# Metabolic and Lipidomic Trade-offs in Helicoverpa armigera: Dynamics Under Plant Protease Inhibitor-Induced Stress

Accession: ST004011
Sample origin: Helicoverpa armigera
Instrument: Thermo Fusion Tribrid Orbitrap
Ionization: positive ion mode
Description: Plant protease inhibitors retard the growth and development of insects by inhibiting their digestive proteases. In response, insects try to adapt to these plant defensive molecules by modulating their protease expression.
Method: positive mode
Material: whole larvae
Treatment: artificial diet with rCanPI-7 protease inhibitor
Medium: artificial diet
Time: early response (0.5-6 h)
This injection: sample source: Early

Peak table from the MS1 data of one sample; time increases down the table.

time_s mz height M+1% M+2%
852 666.639 5.8e5 38 -
852 910.750 5.4e5 51 -
852 909.751 5.3e5 - -
852 616.566 2.7e5 - -
852 957.824 1.8e5 - -
852 293.211 1.6e5 - -
852 680.691 1.5e5 - -
852 995.329 1.1e5 - -
852 968.829 1.1e5 - -
852 537.535 1.0e5 - -
852 766.726 7.3e4 - -
854 930.812 9.5e5 65 -
854 887.710 6.2e5 - -
854 872.737 5.0e5 - -
854 885.765 4.9e5 - -
854 1054.297 3.4e5 - -
854 949.785 3.3e5 61 -
854 724.682 2.7e5 - -
854 809.664 2.5e5 56 30
854 801.685 1.6e5 - -
854 933.828 1.5e5 - -
855 823.679 1.2e6 - -
855 797.662 1.1e6 - -
855 1056.295 2.9e5 - -
855 913.724 2.3e5 - -
855 487.378 1.7e5 - -
857 920.769 4.8e5 - -
859 922.825 4.9e5 - -
859 211.183 3.3e5 - -
861 969.714 8.3e5 - -
861 547.472 4.8e5 - -
862 224.445 1.1e6 - -
862 917.701 8.4e5 81 -
862 937.800 7.3e5 - -
862 970.844 5.9e5 58 -
862 875.769 5.2e5 - -
862 464.143 3.9e5 - -
864 958.786 1.0e6 80 -
864 880.798 7.7e5 66 -
864 1034.850 4.6e5 - -
864 217.687 3.1e5 - -
864 224.317 3.1e5 - -
864 217.938 1.8e5 - -
866 1129.318 5.2e5 - -
866 896.881 5.0e5 - -
866 754.692 2.9e5 - -
868 1130.316 6.1e5 72 -
868 1000.819 4.0e5 - -
869 922.786 1.2e6 - -
869 932.827 1.0e6 73 -
869 888.861 8.1e5 - -
869 970.718 6.2e5 - -
869 1043.883 5.5e5 - -
869 889.850 5.0e5 - -
869 920.772 3.3e5 - -
876 881.761 8.5e5 - -
876 224.949 8.2e5 - -
876 218.445 7.4e5 - -
876 938.816 3.8e5 - -
878 224.698 1.2e6 - -
878 224.945 1.1e6 - -
878 218.442 1.0e6 - -
878 960.802 7.4e5 - -
878 934.786 6.8e5 - -
878 890.849 6.5e5 - -
878 880.468 5.9e5 - -
878 865.175 4.7e5 - -
878 939.818 4.0e5 - -
878 221.408 2.7e5 - -
880 855.744 8.6e5 - -
881 872.850 1.0e6 - -
881 898.869 9.7e5 - -
881 906.831 4.9e5 - -
885 973.862 9.3e5 - -
885 972.860 7.7e5 - -
885 782.724 5.4e5 - -
890 852.783 8.1e5 - -
891 900.844 1.2e6 - -
891 874.694 8.0e5 - -
891 962.818 5.7e5 - -
893 218.698 1.2e6 - -
893 218.946 1.1e6 - -
893 882.508 8.2e5 - -
893 867.166 8.0e5 - -
893 225.202 7.1e5 - -
893 905.815 6.5e5 - -
893 883.523 5.4e5 - -
893 892.839 4.6e5 - -
893 225.453 4.4e5 - -
895 225.199 1.1e6 - -
895 218.949 8.2e5 - -
895 578.523 8.2e5 - -
895 203.085 7.0e5 - -
895 936.802 6.2e5 78 -
897 857.761 4.5e5 - -
897 212.191 2.9e5 - -
898 901.737 1.0e6 - -
898 949.864 8.1e5 - -
898 225.449 6.3e5 - -
898 868.155 4.8e5 - -
898 908.871 4.6e5 - -
900 974.876 1.2e6 61 -
900 940.833 4.9e5 69 -
902 1000.891 8.2e5 - -
902 844.680 3.4e5 - -
905 876.867 1.2e6 51 -
905 938.818 6.1e5 42 -
905 551.504 4.4e5 - -
907 219.202 6.4e5 - -
907 219.453 3.3e5 - -
907 312.165 1.2e5 - -
909 876.880 5.5e5 - -
909 884.552 3.6e5 - -
909 910.917 2.4e5 - -
910 857.748 3.0e5 - -
910 222.416 1.4e5 - -
912 219.199 1.2e6 15 -
912 850.738 8.6e5 46 -
912 225.703 7.4e5 - -
912 219.449 6.1e5 - -
912 604.539 5.8e5 - -
912 881.815 4.9e5 - -
912 225.953 4.9e5 - -
912 225.706 4.1e5 - -
912 907.831 3.8e5 - -
912 225.957 2.4e5 - -
914 903.873 8.2e5 - -
916 877.883 2.6e5 - -
916 884.807 2.6e5 - -
917 1002.906 9.0e5 80 -
917 976.890 5.4e5 80 -
917 895.776 3.6e5 - -
917 949.745 2.8e5 - -
917 885.564 2.7e5 - -
919 933.790 4.3e5 73 -
919 1014.883 3.2e5 - -
919 921.790 2.7e5 - -
923 605.551 4.8e5 - -
923 904.765 4.5e5 84 -
923 903.768 4.2e5 - -
923 968.863 3.2e5 76 -
923 878.737 3.2e5 - -
923 904.749 2.7e5 - -
923 579.536 1.8e5 - -
924 904.779 8.9e5 - -
924 930.793 3.8e5 - -
924 219.703 3.0e5 - -
924 1153.011 2.1e5 - -
924 952.764 1.9e5 - -
924 930.779 1.9e5 - -
924 1016.896 1.3e5 - -
926 878.882 4.7e5 - -
926 226.206 2.8e5 - -
926 219.706 2.2e5 - -
926 226.210 2.2e5 - -
926 1042.914 2.0e5 - -
926 1032.953 1.9e5 - -
926 219.953 1.9e5 - -
926 226.461 1.4e5 - -
926 219.957 1.4e5 - -
926 232.711 1.3e5 - -
926 976.762 1.2e5 - -
926 232.714 1.1e5 - -
928 878.867 9.9e5 - -
928 977.776 2.7e5 77 -
928 1154.014 2.5e5 - -
928 226.457 1.8e5 - -
928 1060.987 1.7e5 - -
930 1004.921 6.2e5 65 30
930 897.775 3.1e5 - -
930 978.909 3.0e5 66 -
930 1179.028 2.5e5 90 -
930 951.758 2.0e5 - -
930 1087.002 1.9e5 100 -
930 225.706 8.4e4 - -
932 1003.791 9.6e4 - -
932 1059.972 9.3e4 - -
933 982.881 1.1e6 78 -
933 886.824 6.5e5 56 -
933 867.822 5.6e5 38 -
933 912.837 3.4e5 57 -
933 922.792 1.5e5 - -
933 816.649 1.4e5 57 -
933 923.748 1.1e5 - -
933 830.797 8.3e4 - -
933 452.395 8.1e4 - -
933 584.473 6.1e4 - -
933 448.118 5.4e4 - -
935 961.821 6.2e5 81 -
935 923.805 5.9e5 71 -
935 897.792 3.3e5 - -
935 949.820 2.2e5 74 -
935 856.813 1.8e5 64 -
935 925.762 1.8e5 61 -
935 857.758 1.7e5 - -
935 899.749 1.0e5 85 -
935 666.619 9.2e4 - -
935 1056.955 8.9e4 - -
935 1031.941 8.1e4 - -
935 424.363 5.9e4 - -
937 862.823 2.5e5 64 -
937 975.836 2.5e5 66 -
937 997.895 1.6e5 61 -
937 1018.937 1.2e5 - -
937 1101.016 1.2e5 58 -
937 934.793 1.2e5 - -
937 842.664 9.8e4 - -
937 828.684 7.2e4 - -
937 1185.998 7.2e4 - -
937 836.808 6.5e4 - -
939 888.839 7.5e5 57 14
939 1155.027 4.0e5 71 -
939 1181.042 2.4e5 113 -
939 979.787 1.7e5 - -
939 996.897 1.4e5 - -
939 429.373 1.4e5 - -
939 269.211 8.8e4 - -
939 967.747 8.6e4 - -
939 1160.985 5.4e4 - -
940 682.488 9.3e4 - -
940 1044.929 9.0e4 - -
940 633.582 7.3e4 - -
940 394.353 7.1e4 - -
942 1010.912 8.4e5 - -
942 882.841 8.3e5 - -
942 906.901 2.7e5 - -
942 906.795 1.8e5 - -
942 1129.011 1.6e5 90 -
942 233.214 1.6e5 - -
942 1031.823 1.0e5 82 -
942 239.718 9.5e4 - -
942 233.218 8.8e4 - -
942 226.710 8.8e4 - -
942 233.465 8.8e4 - -
942 1007.941 7.5e4 - -
942 226.714 7.1e4 - -
942 941.373 6.6e4 - -
942 1020.896 6.1e4 - -
942 239.722 5.7e4 - -
942 239.973 5.5e4 - -
942 233.469 5.5e4 - -
942 828.517 5.2e4 - -
942 336.311 5.0e4 - -
942 599.882 4.9e4 - -
944 958.822 2.3e5 - -
944 1005.806 1.5e5 79 -
944 932.793 1.5e5 - -
944 1089.016 1.2e5 83 -
944 959.809 8.0e4 - -
944 996.783 8.0e4 - -
944 995.778 7.5e4 - -
944 994.880 7.5e4 - -
944 239.969 6.6e4 - -
944 887.793 5.7e4 - -
944 837.811 5.4e4 - -
946 1011.913 9.1e5 47 14
946 913.812 5.2e5 - -
946 438.379 1.1e5 30 -
946 1096.961 8.2e4 56 -
946 1057.839 7.8e4 - -
946 1015.868 7.3e4 - -
946 540.447 6.2e4 - -
946 1115.032 5.9e4 82 -
946 1022.796 4.8e4 - -
948 989.851 1.2e6 66 -
948 914.854 4.4e5 59 -
948 954.798 1.7e5 54 -
948 927.779 1.4e5 75 -
948 482.405 1.3e5 - -
948 1033.958 9.8e4 - -
948 932.778 8.0e4 - -
948 1070.944 7.2e4 - -
948 744.555 5.9e4 - -
948 878.735 5.4e4 - -
948 859.761 4.6e4 - -
950 832.813 2.3e5 45 -
950 700.628 8.6e4 - -
950 735.759 8.5e4 - -
950 1103.033 6.2e4 75 -
951 951.836 1.0e6 62 -
951 895.853 4.6e5 29 9
951 1183.058 2.3e5 62 -
951 953.796 1.8e5 - -
951 976.909 1.5e5 - -
951 979.812 1.4e5 76 -
951 950.894 1.2e5 - -
951 820.740 6.9e4 - -
951 447.347 5.0e4 - -
951 752.788 5.0e4 - -
953 977.851 9.2e5 65 27
953 925.821 6.1e5 66 22
953 1157.042 2.3e5 87 39
953 1003.867 1.7e5 50 -
953 1131.027 1.6e5 82 40
953 694.650 1.5e5 - -
953 858.828 1.4e5 67 -
953 665.461 7.7e4 - -
953 1161.997 7.7e4 - -
953 967.810 6.4e4 - -
953 993.827 5.8e4 - -
953 1188.013 5.5e4 - -
955 916.870 3.8e5 69 -
955 890.854 2.8e5 62 -
955 1025.927 8.0e4 - -
955 397.383 6.8e4 - -
955 820.812 5.7e4 - -
955 865.842 5.6e4 - -
955 557.603 4.8e4 - -
955 823.759 4.6e4 - -
957 872.543 4.7e4 - -
959 468.390 8.7e4 - -
959 1072.959 6.1e4 79 -
959 864.839 5.6e4 - -
961 910.872 5.7e5 21 -
961 934.936 2.4e5 - -
961 1033.838 1.3e5 64 -
961 1059.855 1.2e5 71 -
961 240.222 1.0e5 - -
961 233.718 7.2e4 - -
961 240.473 7.0e4 - -
961 1023.812 6.9e4 88 -
961 240.226 6.6e4 - -
961 246.726 6.2e4 - -
961 1050.829 5.2e4 - -
961 233.722 5.0e4 - -
961 246.977 4.9e4 - -
961 240.477 4.8e4 - -
962 981.826 2.7e5 - -
962 384.347 2.0e5 - -
962 1007.845 1.8e5 72 -
962 955.812 1.7e5 48 23
962 960.971 1.1e5 - -
962 1038.945 1.1e5 - -
962 1098.975 1.0e5 89 -
962 1016.935 6.6e4 - -
962 556.442 6.1e4 - -
962 986.989 6.0e4 - -
962 892.864 4.7e4 - -
964 1017.883 3.4e5 71 -
964 1039.944 1.3e5 71 -
964 1124.993 6.4e4 70 -
964 1034.968 5.3e4 75 -
966 860.844 1.5e5 72 -
968 982.830 1.8e5 - -
968 1185.072 1.1e5 75 -
968 311.185 9.7e4 - -
968 1160.062 5.6e4 65 -
970 979.867 9.2e5 66 -
970 953.852 8.6e5 67 24
970 923.885 4.9e5 36 -
972 1005.883 3.5e5 62 -
972 1026.944 3.1e5 82 -
972 927.838 1.3e5 - -
972 969.826 9.5e4 - -
972 995.842 5.9e4 72 -
972 852.795 5.3e4 - -
973 391.284 1.6e5 - -
973 428.385 1.4e5 - -
973 918.885 9.6e4 66 -
973 512.416 8.4e4 - -
973 385.351 6.8e4 - -
973 496.421 6.7e4 - -
973 1031.898 5.5e4 66 -
973 408.368 4.6e4 - -
973 1053.959 4.5e4 - -
977 988.987 7.9e4 - -
977 1100.991 6.4e4 57 -
977 240.726 5.2e4 - -
977 1035.851 4.8e4 - -
979 1019.899 6.7e5 67 -
979 938.903 3.1e5 25 -
979 1009.857 2.6e5 69 -
979 983.842 2.6e5 63 27
979 1061.870 6.8e4 75 -
979 989.868 6.0e4 - -
981 1040.959 6.4e5 89 -
981 1045.915 1.5e5 70 -
983 1067.977 4.5e4 - -
986 888.875 8.7e4 65 -
988 981.883 4.8e5 74 26
988 1028.960 4.0e5 79 -
988 1007.899 3.3e5 69 -
988 1054.975 2.2e5 70 -
988 952.919 7.2e4 - -
988 925.798 5.3e4 - -
988 997.856 4.9e4 - -
990 901.726 8.0e4 - -
992 1066.952 2.3e5 82 27
992 1033.914 9.3e4 47 -
992 1071.909 6.8e4 - -
992 1059.930 4.9e4 82 -
994 872.711 8.4e5 - -
994 338.342 4.9e5 - -
994 877.726 1.8e5 64 -
994 874.719 1.4e5 - -
994 412.853 9.2e4 - -
994 1051.001 6.6e4 - -
994 419.316 5.1e4 - -
994 604.790 4.6e4 - -
999 995.898 8.4e5 63 23
